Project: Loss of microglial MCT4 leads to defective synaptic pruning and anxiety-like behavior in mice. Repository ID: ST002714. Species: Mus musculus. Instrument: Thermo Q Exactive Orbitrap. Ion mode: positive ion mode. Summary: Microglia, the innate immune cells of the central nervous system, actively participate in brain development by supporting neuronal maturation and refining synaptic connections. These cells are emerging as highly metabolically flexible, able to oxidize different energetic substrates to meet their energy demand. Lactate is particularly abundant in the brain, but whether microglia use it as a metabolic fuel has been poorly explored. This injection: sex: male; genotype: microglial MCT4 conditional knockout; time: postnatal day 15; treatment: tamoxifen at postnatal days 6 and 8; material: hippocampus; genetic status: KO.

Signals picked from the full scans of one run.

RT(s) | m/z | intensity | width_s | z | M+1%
282 | 113.036 | 3.1e4 | 4 | - | -
282 | 110.016 | 9.3e4 | 5 | - | -
282 | 124.040 | 6.5e4 | 13 | - | -
282 | 97.534 | 4.2e4 | 11 | - | -
282 | 260.924 | 3.5e4 | 13 | - | -
282 | 169.998 | 3.4e4 | 7 | - | -
282 | 86.007 | 3.2e4 | 8 | - | -
282 | 137.000 | 3.1e4 | 4 | - | -
282 | 100.112 | 2.8e4 | 3 | - | -
283 | 130.978 | 4.1e4 | 19 | - | -
283 | 220.891 | 4.1e4 | 20 | - | -
283 | 212.001 | 3.7e4 | 14 | - | -
283 | 173.078 | 3.4e4 | 4 | - | -
283 | 112.520 | 3.4e4 | 2 | - | -
283 | 199.076 | 3.3e4 | 14 | - | -
283 | 184.486 | 2.8e4 | 4 | - | -
283 | 127.982 | 2.8e4 | 3 | - | -
284 | 110.009 | 3.2e4 | 10 | - | -
284 | 113.960 | 1.4e5 | 13 | - | -
284 | 231.971 | 4.0e4 | 3 | - | -
284 | 100.030 | 3.8e4 | 8 | - | -
284 | 111.055 | 3.1e4 | 9 | - | -
284 | 69.070 | 2.9e4 | 9 | - | -
284 | 115.050 | 2.8e4 | 4 | - | -
284 | 161.974 | 2.6e4 | 2 | - | -
284 | 110.017 | 9.4e4 | 5 | - | -
284 | 182.977 | 9.3e4 | 7 | - | -
284 | 104.107 | 4.9e4 | 4 | - | -
284 | 129.091 | 3.8e4 | 22 | - | -
284 | 199.133 | 3.1e4 | 5 | - | -
284 | 145.955 | 2.3e4 | 3 | - | -
285 | 225.996 | 4.2e4 | 7 | - | -
285 | 222.504 | 4.1e4 | 13 | - | -
285 | 163.965 | 4.0e4 | 15 | - | -
285 | 201.991 | 4.0e4 | 19 | - | -
285 | 119.037 | 3.3e4 | 6 | - | -
285 | 117.970 | 3.9e4 | 24 | - | -
285 | 124.087 | 3.5e4 | 9 | - | -
285 | 213.979 | 3.1e4 | 3 | - | -
285 | 180.045 | 2.9e4 | 3 | - | -
285 | 129.066 | 2.8e4 | 3 | - | -
285 | 67.510 | 4.9e4 | 23 | - | -
285 | 226.016 | 3.5e4 | 3 | - | -
285 | 85.029 | 3.4e4 | 22 | - | -
285 | 184.970 | 3.2e4 | 3 | - | -
285 | 153.139 | 2.7e4 | 5 | - | -
285 | 144.024 | 2.7e4 | 3 | - | -
286 | 227.128 | 3.3e4 | 4 | - | -
286 | 151.112 | 3.2e4 | 9 | - | -
286 | 126.028 | 3.9e4 | 11 | - | -
286 | 132.066 | 2.9e4 | 4 | - | -
286 | 83.086 | 2.6e4 | 3 | - | -
287 | 100.529 | 2.8e4 | 4 | - | -
287 | 68.993 | 2.3e5 | 15 | - | -
287 | 131.979 | 4.5e4 | 3 | - | -
287 | 72.009 | 4.5e4 | 9 | - | -
287 | 70.065 | 2.7e4 | 3 | - | -
287 | 130.492 | 2.7e4 | 3 | - | -
287 | 190.988 | 2.6e4 | 5 | - | -
288 | 90.009 | 2.1e5 | 10 | - | -
288 | 183.985 | 7.9e4 | 3 | - | -
288 | 113.036 | 4.0e4 | 7 | - | -
288 | 90.020 | 3.7e4 | 4 | - | -
288 | 228.232 | 2.6e4 | 2 | - | -
288 | 141.953 | 5.8e4 | 2 | - | -
288 | 165.091 | 2.5e4 | 4 | - | -
288 | 122.060 | 2.4e4 | 6 | - | -
288 | 133.975 | 7.2e4 | 3 | - | -
290 | 98.060 | 3.9e4 | 18 | - | -
290 | 249.970 | 3.2e4 | 7 | - | -
290 | 125.972 | 3.0e4 | 5 | - | -
290 | 199.169 | 2.8e4 | 3 | - | -
290 | 97.008 | 2.6e4 | 4 | - | -
290 | 225.132 | 2.2e4 | 3 | - | -
290 | 131.979 | 5.0e4 | 2 | - | -
290 | 161.974 | 3.8e4 | 9 | - | -
290 | 236.957 | 3.5e4 | 5 | - | -
290 | 132.066 | 2.9e4 | 2 | - | -
291 | 112.510 | 4.1e4 | 16 | - | -
291 | 87.055 | 2.6e4 | 3 | - | -
291 | 133.975 | 1.0e5 | 4 | - | -
291 | 141.965 | 5.9e4 | 2 | - | -
291 | 131.979 | 5.9e4 | 2 | - | -
291 | 183.982 | 5.6e4 | 9 | - | -
291 | 173.079 | 4.4e4 | 10 | - | -
291 | 235.960 | 4.4e4 | 4 | - | -
291 | 241.216 | 4.4e4 | 4 | - | -
291 | 199.076 | 3.9e4 | 5 | - | -
291 | 150.996 | 3.8e4 | 12 | - | -
291 | 153.033 | 3.5e4 | 9 | - | -
291 | 129.959 | 3.4e4 | 19 | - | -
291 | 211.169 | 3.3e4 | 3 | - | -
291 | 184.969 | 3.3e4 | 10 | - | -
291 | 87.092 | 3.1e4 | 4 | - | -
291 | 153.139 | 3.0e4 | 6 | - | -
291 | 142.992 | 2.9e4 | 2 | - | -
291 | 187.960 | 2.8e4 | 12 | - | -
291 | 158.154 | 2.6e4 | 3 | - | -
291 | 146.081 | 2.6e4 | 3 | - | -
291 | 179.107 | 2.5e4 | 4 | - | -
291 | 339.860 | 3.1e4 | 4 | - | -
291 | 137.000 | 2.8e4 | 4 | - | -
291 | 168.963 | 2.8e4 | 2 | - | -
292 | 112.956 | 3.7e4 | 18 | - | -
292 | 127.112 | 3.1e4 | 2 | - | -
292 | 226.016 | 3.0e4 | 7 | - | -
292 | 246.862 | 3.0e4 | 4 | - | -
292 | 144.066 | 2.9e4 | 10 | - | -
292 | 127.982 | 2.6e4 | 3 | - | -
292 | 163.940 | 2.9e4 | 6 | - | -
293 | 201.991 | 3.5e4 | 6 | - | -
293 | 141.964 | 3.8e4 | 2 | - | -
293 | 199.169 | 2.8e4 | 4 | - | -
293 | 119.026 | 3.0e4 | 5 | - | -
293 | 214.918 | 2.8e4 | 5 | - | -
293 | 159.102 | 2.8e4 | 3 | - | -
293 | 116.107 | 2.5e4 | 2 | - | -
294 | 104.107 | 9.7e4 | 1 | - | -
294 | 260.924 | 3.8e4 | 8 | - | -
294 | 124.087 | 3.7e4 | 12 | - | -
294 | 156.995 | 3.2e4 | 5 | - | -
294 | 350.058 | 3.1e4 | 3 | - | -
294 | 222.504 | 2.8e4 | 2 | - | -
294 | 98.071 | 2.5e4 | 2 | - | -
294 | 191.935 | 3.2e4 | 3 | - | -
294 | 106.029 | 3.1e4 | 4 | - | -
294 | 326.920 | 2.7e4 | 2 | - | -
294 | 131.969 | 4.2e4 | 10 | - | -
294 | 135.992 | 3.8e4 | 11 | - | -
294 | 121.027 | 3.6e4 | 3 | - | -
294 | 382.837 | 3.4e4 | 6 | - | -
295 | 131.082 | 3.0e4 | 3 | - | -
295 | 110.009 | 3.2e4 | 3 | - | -
296 | 110.017 | 9.2e4 | 3 | - | -
296 | 225.132 | 3.6e4 | 5 | - | -
296 | 174.977 | 3.3e4 | 1 | - | -
296 | 128.971 | 3.0e4 | 4 | - | -
297 | 303.058 | 2.7e4 | 3 | - | -
297 | 102.030 | 6.7e4 | 1 | - | -
298 | 131.979 | 4.4e4 | 3 | - | -
298 | 382.837 | 2.9e4 | 2 | - | -
298 | 234.170 | 3.2e4 | 2 | - | -
298 | 80.016 | 3.0e4 | 3 | - | -
